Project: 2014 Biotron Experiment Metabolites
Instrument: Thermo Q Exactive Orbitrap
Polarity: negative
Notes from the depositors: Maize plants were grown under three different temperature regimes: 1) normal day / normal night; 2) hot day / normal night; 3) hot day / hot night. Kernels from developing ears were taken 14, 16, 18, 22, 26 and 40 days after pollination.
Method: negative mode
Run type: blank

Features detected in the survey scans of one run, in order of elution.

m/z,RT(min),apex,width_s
433.8719,0.90,3.0e4,4
83.0357,0.90,2.4e4,5
196.9406,0.90,1.5e5,381
197.9398,0.90,1.4e5,7
233.9306,0.90,9.2e4,4
371.8999,0.90,8.8e4,8
285.9083,0.90,8.2e4,8
365.8839,0.90,6.4e4,4
205.9359,0.90,5.5e4,4
241.8920,0.90,4.7e4,14
111.0085,0.90,3.3e4,26
352.8536,0.90,3.1e4,3
127.8702,0.90,2.3e4,3
134.0471,0.90,1.8e4,6
102.9332,0.90,1.8e4,12
128.0182,0.90,1.6e4,4
271.9014,0.90,1.6e4,2
225.8972,0.91,1.1e5,4
215.8681,0.91,8.7e4,3
205.8394,0.91,5.4e4,4
217.8651,0.91,5.2e4,3
227.8941,0.91,4.1e4,4
201.9322,0.91,3.9e4,33
125.8731,0.91,3.4e4,3
439.8875,0.91,2.8e4,5
353.8959,0.91,2.8e4,8
190.9043,0.91,2.4e4,55
261.8508,0.91,2.4e4,6
144.9917,0.91,2.4e4,17
116.0351,0.91,2.1e4,5
118.9653,0.91,2.1e4,3
135.9018,0.91,1.7e4,5
146.9610,0.91,1.2e5,7
154.9465,0.91,5.7e4,353
100.9333,0.91,4.8e4,12
168.9055,0.91,4.5e4,82
138.9068,0.91,3.0e4,10
92.9744,0.91,2.9e4,16
131.0348,0.91,2.3e4,7
139.0035,0.92,2.3e4,5
166.9077,0.93,8.4e4,117
239.9025,0.93,6.3e4,11
162.8932,0.93,3.3e4,217
256.9549,0.93,2.5e4,9
132.9463,0.93,2.0e4,11
282.9362,0.93,1.8e4,8
163.8972,0.93,1.8e4,5
155.9774,0.93,1.7e4,8
187.8733,0.93,1.7e4,3
103.0398,0.93,1.6e4,10
146.9234,0.93,1.2e5,42
89.0239,0.93,1.1e5,25
257.9132,0.93,3.8e4,12
92.9275,0.93,2.1e4,6
194.9884,0.93,1.9e4,9
222.9152,0.93,1.8e4,6
275.8790,0.93,1.7e4,6
218.9996,0.93,1.6e4,5
260.9158,0.94,6.0e4,30
156.9251,0.94,2.6e4,14
443.8298,0.94,1.8e4,9
378.8454,0.94,1.5e4,4
104.9537,0.94,1.2e5,17
154.9282,0.94,8.1e4,20
170.9442,0.94,6.2e4,8
118.9267,0.94,6.1e4,12
154.9959,0.94,4.0e4,7
130.9440,0.94,3.2e4,6
185.9157,0.94,2.3e4,12
322.8865,0.94,1.9e4,8
307.8900,0.94,1.7e4,6
259.9087,0.94,1.6e4,8
182.8962,0.95,7.4e4,130
197.9021,0.95,6.5e4,12
260.8730,0.95,5.1e4,6
174.8870,0.95,3.8e4,7
291.8833,0.95,2.8e4,14
136.8943,0.95,2.3e4,2
99.9253,0.95,1.6e4,7
179.9363,0.95,9.5e4,14
136.9095,0.95,8.1e4,327
248.9091,0.95,6.8e4,48
162.9081,0.95,3.3e4,18
78.9584,0.95,3.0e4,8
362.8741,0.95,2.9e4,43
514.8924,0.95,2.5e4,9
375.8770,0.95,2.5e4,8
375.8425,0.95,2.4e4,9
436.8776,0.95,2.4e4,7
266.8475,0.95,2.3e4,1
290.8535,0.95,1.8e4,17
102.0193,0.95,1.7e4,3
114.9339,0.96,9.8e4,25
204.9664,0.96,4.4e4,16
456.8611,0.96,4.2e4,83
316.8739,0.96,3.7e4,59
332.8693,0.96,3.6e4,26
384.8618,0.96,3.1e4,7
199.8988,0.96,2.5e4,9
345.9009,0.96,2.2e4,11
